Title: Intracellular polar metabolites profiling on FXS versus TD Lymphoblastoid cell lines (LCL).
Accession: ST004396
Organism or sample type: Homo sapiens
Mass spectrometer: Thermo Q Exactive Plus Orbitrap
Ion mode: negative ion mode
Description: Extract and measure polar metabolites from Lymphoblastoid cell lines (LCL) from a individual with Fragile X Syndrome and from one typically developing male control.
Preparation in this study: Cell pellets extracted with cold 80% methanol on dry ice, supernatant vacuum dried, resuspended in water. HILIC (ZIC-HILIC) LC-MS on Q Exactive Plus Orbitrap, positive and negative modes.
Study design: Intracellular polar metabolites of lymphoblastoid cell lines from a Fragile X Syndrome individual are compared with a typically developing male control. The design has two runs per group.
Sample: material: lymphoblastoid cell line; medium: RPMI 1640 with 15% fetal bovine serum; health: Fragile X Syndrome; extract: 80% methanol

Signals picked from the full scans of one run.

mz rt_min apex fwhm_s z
128.932 3.22 4.2e4 13 -
98.060 3.24 1.1e5 19 -
126.935 3.24 7.4e4 13 -
142.050 3.24 6.0e4 38 -
151.061 3.24 5.6e4 19 -
211.073 3.24 5.3e4 10 -
129.018 3.24 4.8e4 48 -
189.041 3.24 4.7e4 35 -
176.057 3.24 4.6e4 10 -
187.081 3.24 4.1e4 9 -
158.054 3.24 3.9e4 7 -
136.050 3.27 3.9e5 22 -
139.112 3.27 1.5e5 419 -
178.061 3.27 7.7e4 39 -
147.030 3.27 7.3e4 9 -
149.035 3.27 6.2e4 14 -
193.073 3.27 5.9e4 10 -
117.020 3.27 5.9e4 9 -
217.072 3.27 5.5e4 51 -
199.073 3.27 5.3e4 9 -
148.062 3.27 5.0e4 17 -
218.104 3.27 4.8e4 9 -
218.068 3.27 4.3e4 14 -
212.057 3.27 4.0e4 6 -
172.070 3.27 4.0e4 9 -
126.030 3.27 3.7e4 10 -
152.985 3.31 7.9e4 13 -
100.998 3.34 7.5e4 14 -
132.029 3.34 4.6e4 9 -
185.081 3.36 3.0e5 17 -
204.981 3.39 2.1e5 10 -
186.113 3.39 7.2e4 29 -
124.990 3.41 1.0e5 10 -
139.075 3.41 4.9e4 25 -
137.023 3.41 3.9e4 52 -
183.066 3.44 2.5e5 13 -
105.935 3.44 6.0e4 100 -
201.089 3.44 4.2e4 7 -
106.036 3.44 3.9e4 7 -
153.981 3.46 1.3e5 12 -
